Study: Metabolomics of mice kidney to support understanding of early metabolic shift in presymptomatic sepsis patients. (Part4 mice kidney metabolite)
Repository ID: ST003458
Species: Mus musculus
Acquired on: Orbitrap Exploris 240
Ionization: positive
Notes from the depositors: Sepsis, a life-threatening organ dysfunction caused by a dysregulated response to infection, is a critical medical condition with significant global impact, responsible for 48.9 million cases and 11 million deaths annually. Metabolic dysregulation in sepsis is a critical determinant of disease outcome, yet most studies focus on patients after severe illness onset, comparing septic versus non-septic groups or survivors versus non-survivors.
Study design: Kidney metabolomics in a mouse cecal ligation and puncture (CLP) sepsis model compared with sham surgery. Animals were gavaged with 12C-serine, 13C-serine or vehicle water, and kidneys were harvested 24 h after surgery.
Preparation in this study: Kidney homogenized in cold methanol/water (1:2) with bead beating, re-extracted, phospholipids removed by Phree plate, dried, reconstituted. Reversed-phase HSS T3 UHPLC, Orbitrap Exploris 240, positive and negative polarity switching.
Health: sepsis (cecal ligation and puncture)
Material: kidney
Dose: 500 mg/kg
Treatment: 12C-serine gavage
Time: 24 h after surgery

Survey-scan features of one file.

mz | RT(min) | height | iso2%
784.938 | 7.12 | 8.8e5 | -
748.050 | 7.12 | 7.6e5 | -
819.964 | 7.12 | 7.1e5 | -
629.083 | 7.12 | 6.6e5 | -
511.328 | 7.12 | 6.4e5 | -
752.930 | 7.12 | 5.8e5 | -
656.373 | 7.12 | 5.2e5 | -
670.781 | 7.12 | 5.0e5 | -
285.131 | 7.12 | 4.2e5 | -
628.833 | 7.12 | 4.2e5 | -
544.317 | 7.12 | 3.4e5 | -
146.118 | 7.13 | 1.5e6 | -
770.428 | 7.13 | 9.7e5 | -
533.341 | 7.13 | 8.6e5 | -
698.907 | 7.13 | 8.1e5 | -
752.680 | 7.13 | 8.0e5 | -
838.439 | 7.13 | 7.2e5 | -
297.158 | 7.13 | 6.6e5 | -
539.378 | 7.13 | 5.5e5 | -
796.443 | 7.13 | 3.0e5 | -
745.577 | 7.14 | 1.5e6 | -
821.207 | 7.14 | 1.2e6 | -
894.692 | 7.14 | 1.2e6 | -
894.892 | 7.14 | 1.0e6 | -
745.410 | 7.14 | 9.2e5 | -
894.491 | 7.14 | 6.6e5 | -
895.093 | 7.14 | 5.3e5 | -
684.880 | 7.14 | 4.9e5 | -
301.162 | 7.14 | 4.4e5 | -
335.134 | 7.14 | 4.1e5 | -
429.308 | 7.14 | 3.0e5 | -
807.203 | 7.15 | 1.1e6 | -
229.227 | 7.15 | 9.5e5 | -
555.355 | 7.15 | 9.0e5 | -
806.953 | 7.15 | 7.7e5 | -
648.043 | 7.15 | 6.9e5 | -
229.143 | 7.15 | 4.2e5 | -
373.090 | 7.15 | 4.2e5 | -
366.176 | 7.15 | 3.9e5 | -
843.828 | 7.15 | 3.5e5 | -
835.445 | 7.15 | 2.2e5 | -
332.197 | 7.16 | 1.2e6 | -
750.295 | 7.16 | 1.2e6 | -
750.518 | 7.16 | 1.1e6 | -
764.633 | 7.16 | 1.1e6 | -
750.407 | 7.16 | 1.1e6 | -
764.745 | 7.16 | 9.4e5 | -
764.856 | 7.16 | 9.0e5 | -
688.371 | 7.16 | 8.3e5 | -
688.572 | 7.16 | 8.2e5 | -
675.567 | 7.16 | 7.5e5 | -
675.667 | 7.16 | 6.5e5 | -
688.471 | 7.16 | 6.4e5 | -
844.082 | 7.16 | 5.5e5 | -
750.852 | 7.16 | 5.4e5 | -
777.307 | 7.16 | 4.9e5 | -
844.207 | 7.16 | 4.8e5 | -
750.184 | 7.16 | 4.7e5 | -
675.267 | 7.16 | 4.7e5 | -
688.171 | 7.16 | 4.3e5 | -
756.878 | 7.16 | 4.2e5 | -
860.085 | 7.16 | 4.0e5 | -
839.864 | 7.16 | 3.8e5 | -
843.958 | 7.16 | 3.5e5 | -
765.079 | 7.16 | 3.5e5 | -
169.122 | 7.16 | 3.5e5 | -
860.210 | 7.16 | 3.4e5 | -
777.420 | 7.16 | 3.2e5 | -
863.982 | 7.16 | 3.2e5 | -
241.141 | 7.16 | 3.1e5 | -
354.179 | 7.16 | 2.8e5 | -
767.411 | 7.16 | 2.6e5 | -
859.959 | 7.16 | 2.4e5 | -
180.102 | 7.16 | 2.2e5 | -
614.839 | 7.17 | 1.2e6 | -
240.121 | 7.17 | 1.2e6 | -
200.128 | 7.17 | 1.2e6 | -
675.467 | 7.17 | 9.3e5 | -
358.270 | 7.17 | 6.8e5 | -
577.367 | 7.17 | 6.2e5 | -
866.141 | 7.17 | 6.1e5 | -
688.271 | 7.17 | 5.3e5 | -
675.368 | 7.17 | 5.1e5 | -
865.474 | 7.17 | 4.9e5 | -
321.131 | 7.17 | 4.7e5 | -
724.399 | 7.17 | 3.9e5 | -
830.454 | 7.17 | 3.9e5 | -
223.130 | 7.17 | 3.9e5 | -
107.085 | 7.17 | 3.8e5 | -
830.656 | 7.17 | 3.7e5 | -
830.256 | 7.17 | 3.7e5 | -
917.946 | 7.17 | 3.7e5 | -
699.881 | 7.17 | 2.9e5 | -
860.337 | 7.17 | 2.7e5 | -
163.075 | 7.17 | 2.5e5 | -
173.117 | 7.17 | 2.2e5 | -
81.070 | 7.17 | 1.9e5 | -
378.239 | 7.18 | 1.2e6 | -
195.099 | 7.18 | 7.1e5 | -
794.853 | 7.18 | 6.4e5 | -
599.381 | 7.18 | 6.1e5 | -
733.061 | 7.18 | 3.8e5 | -
680.385 | 7.18 | 3.6e5 | -
672.985 | 7.18 | 2.8e5 | -
761.416 | 7.18 | 2.6e5 | -
137.096 | 7.18 | 2.1e5 | -
699.980 | 7.18 | 2.0e5 | -
169.086 | 7.18 | 2.0e5 | -
344.255 | 7.19 | 1.5e6 | -
109.101 | 7.19 | 7.1e5 | -
366.237 | 7.19 | 6.2e5 | -
710.988 | 7.19 | 5.6e5 | -
699.679 | 7.19 | 5.4e5 | -
794.654 | 7.19 | 4.8e5 | -
711.189 | 7.19 | 4.7e5 | -
795.054 | 7.19 | 4.3e5 | -
790.095 | 7.19 | 4.2e5 | -
710.888 | 7.19 | 4.2e5 | -
560.654 | 7.19 | 3.7e5 | -
680.134 | 7.19 | 3.2e5 | -
684.914 | 7.19 | 2.9e5 | -
733.286 | 7.19 | 2.1e5 | -
840.227 | 7.21 | 1.5e6 | -
672.584 | 7.21 | 1.3e6 | -
672.384 | 7.21 | 1.2e6 | -
588.831 | 7.21 | 1.0e6 | -
686.993 | 7.21 | 9.9e5 | -
839.976 | 7.21 | 8.3e5 | -
672.785 | 7.21 | 7.5e5 | -
672.183 | 7.21 | 7.2e5 | -
843.224 | 7.21 | 7.2e5 | -
842.971 | 7.21 | 6.1e5 | -
415.292 | 7.21 | 5.7e5 | -
789.986 | 7.21 | 5.3e5 | -
789.873 | 7.21 | 4.9e5 | -
711.087 | 7.21 | 4.5e5 | -
560.487 | 7.21 | 4.2e5 | -
572.327 | 7.21 | 4.0e5 | -
711.288 | 7.21 | 3.0e5 | -
437.274 | 7.21 | 2.4e5 | -
330.239 | 7.21 | 2.1e5 | -
857.986 | 7.22 | 1.6e6 | -
686.591 | 7.22 | 1.3e6 | -
756.431 | 7.22 | 1.2e6 | -
686.791 | 7.22 | 1.1e6 | -
857.735 | 7.22 | 9.5e5 | -
756.630 | 7.22 | 8.5e5 | -
686.392 | 7.22 | 6.5e5 | -
619.343 | 7.22 | 5.7e5 | -
630.694 | 7.22 | 5.2e5 | -
630.860 | 7.22 | 5.0e5 | -
572.494 | 7.22 | 5.0e5 | -
273.167 | 7.22 | 4.6e5 | -
687.193 | 7.22 | 4.5e5 | -
863.476 | 7.22 | 3.2e5 | -
117.091 | 7.22 | 2.6e5 | -
207.159 | 7.22 | 2.6e5 | -
207.099 | 7.22 | 2.0e5 | -
598.998 | 7.23 | 1.3e6 | -
759.701 | 7.23 | 6.8e5 | -
759.953 | 7.23 | 6.3e5 | -
547.312 | 7.23 | 6.3e5 | -
562.571 | 7.23 | 4.8e5 | -
945.535 | 7.23 | 4.3e5 | -
777.437 | 7.23 | 3.9e5 | -
665.420 | 7.23 | 3.9e5 | -
562.321 | 7.23 | 3.5e5 | -
233.115 | 7.23 | 2.9e5 | -
757.085 | 7.23 | 2.8e5 | -
825.210 | 7.23 | 2.7e5 | -
782.811 | 7.23 | 2.4e5 | -
825.463 | 7.23 | 2.0e5 | -
327.170 | 7.24 | 1.1e6 | -
199.094 | 7.24 | 1.1e6 | -
177.112 | 7.24 | 1.0e6 | -
103.039 | 7.24 | 9.6e5 | -
777.687 | 7.24 | 5.3e5 | -
649.236 | 7.24 | 3.5e5 | -
741.982 | 7.24 | 3.4e5 | -
741.840 | 7.24 | 3.4e5 | -
463.292 | 7.24 | 2.2e5 | -
155.047 | 7.25 | 1.2e6 | -
354.179 | 7.25 | 9.5e5 | -
121.049 | 7.25 | 4.6e5 | -
127.015 | 7.25 | 4.5e5 | -
101.060 | 7.25 | 3.3e5 | -
366.182 | 7.25 | 3.1e5 | -
689.796 | 7.25 | 2.3e5 | -
621.846 | 7.26 | 1.1e6 | -
689.390 | 7.26 | 5.1e5 | -
356.254 | 7.26 | 4.9e5 | -
861.488 | 7.26 | 3.9e5 | -
861.740 | 7.26 | 3.8e5 | -
733.424 | 7.26 | 3.6e5 | -
689.594 | 7.26 | 3.4e5 | -
603.670 | 7.27 | 1.1e6 | -
88.021 | 7.27 | 1.0e6 | -
179.107 | 7.27 | 7.5e5 | -
179.961 | 7.27 | 5.9e5 | -
905.003 | 7.27 | 5.7e5 | -
